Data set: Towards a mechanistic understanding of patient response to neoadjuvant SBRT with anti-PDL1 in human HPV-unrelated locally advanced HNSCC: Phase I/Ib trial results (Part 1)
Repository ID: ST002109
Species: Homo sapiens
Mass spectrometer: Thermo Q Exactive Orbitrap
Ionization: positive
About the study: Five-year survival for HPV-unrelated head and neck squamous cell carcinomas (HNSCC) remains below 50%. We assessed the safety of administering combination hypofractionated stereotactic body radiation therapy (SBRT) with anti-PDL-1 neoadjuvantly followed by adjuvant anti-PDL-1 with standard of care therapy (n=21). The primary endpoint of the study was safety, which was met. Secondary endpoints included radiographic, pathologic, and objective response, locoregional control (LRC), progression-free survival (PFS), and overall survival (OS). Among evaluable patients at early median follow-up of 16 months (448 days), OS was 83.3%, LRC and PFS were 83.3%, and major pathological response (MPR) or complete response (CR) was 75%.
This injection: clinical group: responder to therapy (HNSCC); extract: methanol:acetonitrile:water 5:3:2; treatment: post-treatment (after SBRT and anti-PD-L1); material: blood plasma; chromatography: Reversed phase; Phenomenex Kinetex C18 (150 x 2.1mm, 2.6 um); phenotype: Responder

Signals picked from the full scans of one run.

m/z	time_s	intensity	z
182.058	278	2.9e4	-
118.065	278	2.8e4	-
197.117	278	2.7e4	-
353.026	279	3.5e4	-
225.185	279	3.1e4	-
125.023	279	2.8e4	-
181.072	279	2.8e4	-
150.027	279	2.6e4	-
187.133	279	3.6e4	-
113.096	279	2.9e4	-
667.175	279	2.6e4	-
355.025	280	1.2e5	-
331.283	280	3.6e4	-
368.998	280	3.4e4	-
102.013	280	3.4e4	-
127.075	281	9.1e4	-
152.082	281	2.9e4	-
169.046	281	2.9e4	-
113.108	281	2.9e4	-
190.107	281	2.7e4	-
174.957	281	2.4e4	-
126.046	281	3.2e4	-
216.018	282	2.9e4	-
343.017	282	2.8e4	-
115.070	282	3.3e4	-
95.050	282	3.2e4	-
88.113	282	3.1e4	-
157.049	282	3.1e4	-
179.106	282	3.0e4	-
144.048	282	2.5e4	-
91.028	282	3.0e4	-
125.043	283	3.0e4	-
100.012	284	3.1e4	-
100.510	284	3.0e4	-
463.147	284	3.6e4	-
388.046	284	3.5e4	-
352.015	284	3.4e4	-
141.102	284	2.8e4	-
140.071	285	9.5e4	-
127.075	285	8.0e4	-
336.017	285	3.0e4	-
85.048	285	3.0e4	-
324.001	285	3.0e4	-
150.077	285	2.8e4	-
103.087	285	2.8e4	-
111.064	285	2.8e4	-
403.968	285	2.8e4	-
389.973	285	2.7e4	-
150.091	285	3.8e4	-
179.107	285	3.1e4	-
171.076	285	2.8e4	-
125.023	285	2.9e4	-
109.065	285	2.7e4	-
353.026	287	2.8e4	-
100.510	287	3.2e4	-
69.071	287	2.9e4	-
127.075	287	8.1e4	-
331.284	287	3.1e4	-
131.061	287	3.1e4	-
165.055	287	2.8e4	-
357.066	287	2.7e4	-
269.247	287	2.3e4	-
198.992	288	3.3e4	-
157.049	288	2.8e4	-
137.987	288	2.5e4	-
152.082	288	3.1e4	-
169.046	288	3.0e4	-
198.112	288	2.7e4	-
100.012	288	3.2e4	-
182.058	288	3.2e4	-
174.034	288	3.1e4	-
225.185	288	3.1e4	-
268.978	288	3.0e4	-
201.148	288	3.0e4	-
221.117	288	2.9e4	-
89.072	288	2.8e4	-
224.128	288	2.7e4	-
174.957	288	2.7e4	-
91.028	288	2.7e4	-
150.027	288	2.6e4	-
116.043	289	2.8e4	-
374.098	290	2.3e4	-
107.086	291	2.7e4	-
181.072	291	3.2e4	-
201.972	291	3.3e4	-
154.123	291	2.7e4	-
75.045	292	3.7e4	-
212.092	292	3.3e4	-
210.112	292	2.6e4	-
113.108	292	2.5e4	-
152.036	292	2.8e4	-
151.087	292	2.6e4	-
157.049	292	2.4e4	-
140.996	293	2.8e4	-
297.242	293	2.4e4	-
127.075	293	9.2e4	-
521.117	293	2.8e4	-
109.065	294	2.9e4	-
133.101	294	3.0e4	-
201.148	294	2.8e4	-
228.232	295	3.1e4	-
253.216	295	2.7e4	-
94.066	295	2.7e4	-
197.117	295	2.6e4	-
152.107	295	2.3e4	-
116.043	295	2.5e4	-
103.087	296	3.2e4	-
225.185	296	2.4e4	-
162.112	297	2.7e4	-
151.087	298	3.2e4	-
139.963	299	2.9e4	-
